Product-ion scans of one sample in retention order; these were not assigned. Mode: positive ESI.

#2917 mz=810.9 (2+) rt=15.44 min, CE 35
- 666.1|12%
- 680.1|49%
- 722.4|8%
- 736.6|100%
- 787.9|10%
- 788.5|11%
- 793.7|8%
- 1065.5|7%
- 1164.6|16%
- 1165.6|9%

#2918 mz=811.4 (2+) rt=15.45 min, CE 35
- 666.1|17%
- 679.8|30%
- 680.5|45%
- 722.7|17%
- 736.3|46%
- 737.0|100%
- 788.6|22%
- 793.6|12%
- 1164.6|18%
- 1165.5|13%

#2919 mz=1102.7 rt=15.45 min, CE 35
- 485.4|19%
- 486.3|24%
- 607.3|11%
- 647.3|26%
- 648.3|31%
- 665.3|82%
- 666.3|100%
- 1044.4|25%
- 1084.1|13%
- 1084.7|32%

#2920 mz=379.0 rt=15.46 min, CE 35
- 310.0|30%
- 311.0|100%

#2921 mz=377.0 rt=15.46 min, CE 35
- 308.0|28%
- 309.0|100%

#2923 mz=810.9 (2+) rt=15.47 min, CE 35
- 666.1|18%
- 680.0|81%
- 722.5|22%
- 736.3|100%
- 737.1|89%
- 788.1|30%
- 1065.5|17%
- 1164.5|20%
- 1165.5|17%
- 1221.5|11%

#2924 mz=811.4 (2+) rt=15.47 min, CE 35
- 666.6|7%
- 680.2|49%
- 681.0|10%
- 722.7|14%
- 736.6|100%
- 737.5|23%
- 788.2|18%
- 794.0|7%
- 1164.6|14%
- 1165.6|12%

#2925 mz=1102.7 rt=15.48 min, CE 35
- 485.3|19%
- 486.3|16%
- 607.4|15%
- 647.4|34%
- 648.5|25%
- 665.3|100%
- 666.4|78%
- 1044.6|24%
- 1083.8|19%
- 1084.7|37%

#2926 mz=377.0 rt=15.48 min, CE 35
- 308.0|30%
- 309.0|100%

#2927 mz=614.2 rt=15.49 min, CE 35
- 399.6|43%
- 440.7|28%
- 451.3|50%
- 483.2|40%
- 558.6|100%
- 591.6|29%
- 592.5|24%
- 595.7|55%
- 596.7|89%
- 597.3|31%

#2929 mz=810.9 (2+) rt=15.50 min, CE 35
- 666.0|15%
- 679.9|30%
- 680.5|25%
- 722.7|14%
- 736.6|100%
- 788.2|21%
- 793.2|9%
- 1164.6|21%
- 1165.5|11%
- 1221.6|9%

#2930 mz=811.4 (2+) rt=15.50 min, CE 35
- 666.2|11%
- 679.9|15%
- 680.5|50%
- 722.8|13%
- 736.7|100%
- 737.5|32%
- 788.3|17%
- 794.0|8%
- 1164.4|8%
- 1165.5|18%

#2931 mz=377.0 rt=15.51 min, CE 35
- 308.0|29%
- 309.0|100%

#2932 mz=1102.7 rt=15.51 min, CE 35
- 485.3|20%
- 486.3|19%
- 647.3|24%
- 648.4|22%
- 665.3|100%
- 666.3|69%
- 892.4|11%
- 1044.5|18%
- 1083.7|18%
- 1084.6|27%

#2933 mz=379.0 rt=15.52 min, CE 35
- 310.1|33%
- 311.0|100%

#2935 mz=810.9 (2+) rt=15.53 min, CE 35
- 666.1|12%
- 680.1|51%
- 681.0|9%
- 722.6|12%
- 736.5|100%
- 737.4|15%
- 788.1|21%
- 1065.5|9%
- 1164.6|19%
- 1165.6|10%

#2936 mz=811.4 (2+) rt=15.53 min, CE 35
- 666.5|14%
- 680.2|56%
- 681.0|15%
- 722.8|13%
- 736.8|100%
- 737.5|38%
- 788.5|27%
- 793.9|13%
- 1164.8|13%
- 1165.6|15%

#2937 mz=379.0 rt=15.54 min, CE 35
- 310.1|44%
- 311.0|100%

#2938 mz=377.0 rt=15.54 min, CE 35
- 308.0|31%
- 309.0|100%

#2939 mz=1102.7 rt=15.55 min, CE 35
- 485.3|30%
- 486.4|23%
- 647.3|26%
- 648.3|23%
- 665.3|84%
- 666.3|100%
- 892.5|10%
- 1044.5|31%
- 1083.8|15%
- 1084.7|46%

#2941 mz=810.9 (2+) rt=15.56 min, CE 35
- 666.1|20%
- 679.8|42%
- 680.5|44%
- 722.6|20%
- 736.3|100%
- 737.0|70%
- 788.1|28%
- 1164.5|24%
- 1165.6|15%
- 1221.6|11%

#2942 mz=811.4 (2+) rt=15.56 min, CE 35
- 666.7|8%
- 680.2|47%
- 681.0|15%
- 722.8|14%
- 736.8|100%
- 737.5|31%
- 788.3|17%
- 793.6|8%
- 1164.5|12%
- 1165.5|18%

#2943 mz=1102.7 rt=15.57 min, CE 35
- 485.4|23%
- 486.3|26%
- 607.4|13%
- 647.4|25%
- 648.4|29%
- 665.3|91%
- 666.3|100%
- 892.5|11%
- 1044.5|31%
- 1084.7|53%

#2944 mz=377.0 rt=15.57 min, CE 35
- 308.1|35%
- 309.1|100%

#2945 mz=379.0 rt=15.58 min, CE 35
- 310.0|32%
- 311.0|100%

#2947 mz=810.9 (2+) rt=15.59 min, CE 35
- 666.1|14%
- 680.1|48%
- 723.2|7%
- 736.6|100%
- 737.4|13%
- 788.1|17%
- 793.3|9%
- 1065.5|9%
- 1164.6|15%
- 1165.6|8%

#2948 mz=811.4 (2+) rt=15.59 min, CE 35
- 666.1|15%
- 680.1|65%
- 681.0|15%
- 736.3|67%
- 737.0|100%
- 787.9|13%
- 788.6|17%
- 801.8|10%
- 1164.6|18%
- 1165.5|17%

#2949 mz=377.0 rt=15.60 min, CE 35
- 308.1|39%
- 309.0|100%

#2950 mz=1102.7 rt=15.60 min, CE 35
- 485.3|21%
- 486.3|22%
- 647.3|18%
- 648.3|23%
- 665.2|100%
- 666.2|74%
- 1043.6|8%
- 1044.5|20%
- 1083.3|9%
- 1084.5|32%

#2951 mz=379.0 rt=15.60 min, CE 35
- 310.1|30%
- 311.0|100%

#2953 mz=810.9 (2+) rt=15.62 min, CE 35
- 666.1|12%
- 680.1|40%
- 722.7|10%
- 736.6|100%
- 737.5|8%
- 788.1|14%
- 793.3|6%
- 1164.6|18%
- 1165.6|8%
- 1221.6|5%

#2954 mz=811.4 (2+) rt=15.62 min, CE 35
- 666.2|12%
- 680.1|48%
- 681.1|12%
- 722.7|12%
- 736.7|100%
- 737.6|22%
- 788.2|20%
- 1065.5|8%
- 1164.5|11%
- 1165.5|13%

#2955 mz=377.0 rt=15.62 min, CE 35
- 308.0|32%
- 309.0|100%

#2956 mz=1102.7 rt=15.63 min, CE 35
- 485.3|14%
- 486.3|18%
- 647.2|20%
- 648.3|27%
- 665.3|82%
- 666.4|100%
- 892.4|9%
- 893.3|10%
- 1044.7|20%
- 1084.7|37%

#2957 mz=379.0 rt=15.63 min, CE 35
- 309.9|29%
- 311.0|100%

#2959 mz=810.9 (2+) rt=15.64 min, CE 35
- 665.9|19%
- 680.1|79%
- 722.6|18%
- 736.4|100%
- 737.0|80%
- 788.2|30%
- 793.2|16%
- 1065.5|14%
- 1164.5|26%
- 1165.5|18%

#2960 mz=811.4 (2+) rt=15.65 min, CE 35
- 666.2|13%
- 680.2|63%
- 681.0|20%
- 722.7|19%
- 736.5|63%
- 737.1|100%
- 788.3|17%
- 793.6|11%
- 1164.6|15%
- 1165.5|24%

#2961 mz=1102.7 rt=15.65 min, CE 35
- 485.4|14%
- 486.3|21%
- 647.2|20%
- 648.3|36%
- 665.3|91%
- 666.3|100%
- 892.4|11%
- 893.6|11%
- 1044.4|34%
- 1084.7|40%

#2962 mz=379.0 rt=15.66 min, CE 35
- 310.0|32%
- 311.1|100%

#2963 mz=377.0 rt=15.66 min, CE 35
- 308.0|30%
- 309.0|100%

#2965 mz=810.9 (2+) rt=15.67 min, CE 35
- 666.0|11%
- 680.1|49%
- 722.7|10%
- 736.6|100%
- 737.5|8%
- 788.1|17%
- 1065.5|8%
- 1164.6|16%
- 1165.5|9%
- 1221.6|9%

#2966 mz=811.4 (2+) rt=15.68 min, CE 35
- 680.2|44%
- 681.0|14%
- 722.8|12%
- 736.8|100%
- 737.5|25%
- 788.7|17%
- 794.1|9%
- 1164.5|14%
- 1165.6|16%
- 1222.6|9%

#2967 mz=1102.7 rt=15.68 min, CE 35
- 485.2|17%
- 486.3|22%
- 647.4|25%
- 648.3|29%
- 665.3|79%
- 666.3|100%
- 892.4|10%
- 893.3|9%
- 1044.6|31%
- 1084.6|49%

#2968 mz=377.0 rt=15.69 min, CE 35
- 308.0|29%
- 309.0|100%

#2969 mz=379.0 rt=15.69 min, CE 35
- 310.0|36%
- 311.0|100%

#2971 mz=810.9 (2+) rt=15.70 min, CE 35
- 666.0|11%
- 680.1|51%
- 722.7|17%
- 736.6|100%
- 737.4|8%
- 788.2|22%
- 793.6|9%
- 1164.5|17%
- 1165.5|11%
- 1221.6|7%

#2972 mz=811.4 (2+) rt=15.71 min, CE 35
- 666.1|11%
- 680.1|48%
- 681.1|7%
- 722.7|10%
- 736.7|100%
- 737.5|19%
- 788.1|15%
- 802.1|8%
- 1164.6|15%
- 1165.6|12%

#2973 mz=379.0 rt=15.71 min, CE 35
- 310.0|30%
- 311.0|100%

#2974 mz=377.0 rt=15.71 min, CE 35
- 308.0|29%
- 309.0|100%

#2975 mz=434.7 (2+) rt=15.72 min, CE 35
- 226.2|10%
- 313.3|7%
- 326.3|70%
- 328.7|14%
- 331.2|91%
- 382.4|6%
- 538.2|79%
- 539.3|9%
- 543.3|100%
- 544.4|11%

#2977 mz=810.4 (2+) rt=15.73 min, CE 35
- 666.1|15%
- 679.9|34%
- 680.5|28%
- 722.4|12%
- 736.6|100%
- 737.4|11%
- 788.1|22%
- 1065.5|8%
- 1164.5|19%
- 1165.6|9%

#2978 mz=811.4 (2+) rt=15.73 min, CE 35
- 666.2|11%
- 680.2|52%
- 681.0|11%
- 722.7|11%
- 736.8|100%
- 737.5|35%
- 788.3|21%
- 794.0|9%
- 1164.5|12%
- 1165.6|16%

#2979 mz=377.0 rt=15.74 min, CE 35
- 308.0|42%
- 309.0|100%

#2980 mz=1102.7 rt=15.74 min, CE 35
- 485.3|20%
- 486.3|17%
- 647.3|29%
- 648.3|23%
- 665.3|100%
- 666.4|93%
- 892.3|14%
- 1044.5|20%
- 1083.6|13%
- 1084.7|44%

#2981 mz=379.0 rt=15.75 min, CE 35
- 203.2|1%
- 310.0|34%
- 311.0|100%

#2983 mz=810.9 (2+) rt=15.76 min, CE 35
- 666.2|13%
- 680.1|50%
- 681.0|8%
- 722.6|17%
- 736.6|100%
- 737.4|9%
- 788.0|20%
- 1065.5|9%
- 1164.5|22%
- 1165.6|13%

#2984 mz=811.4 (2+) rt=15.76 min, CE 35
- 666.2|12%
- 680.1|51%
- 681.0|11%
- 722.6|12%
- 736.7|100%
- 737.5|26%
- 788.2|22%
- 801.8|8%
- 1164.5|14%
- 1165.5|13%

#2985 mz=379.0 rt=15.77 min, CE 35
- 310.1|32%
- 311.0|100%

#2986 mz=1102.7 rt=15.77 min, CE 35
- 485.3|21%
- 486.3|13%
- 647.2|22%
- 648.3|21%
- 665.3|100%
- 666.3|67%
- 892.5|8%
- 1044.5|19%
- 1083.8|16%
- 1084.7|29%

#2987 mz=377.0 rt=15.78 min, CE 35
- 308.0|32%
- 309.0|100%

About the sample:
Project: Comparison of leaf metabolites among spinach varieties 2
Accession: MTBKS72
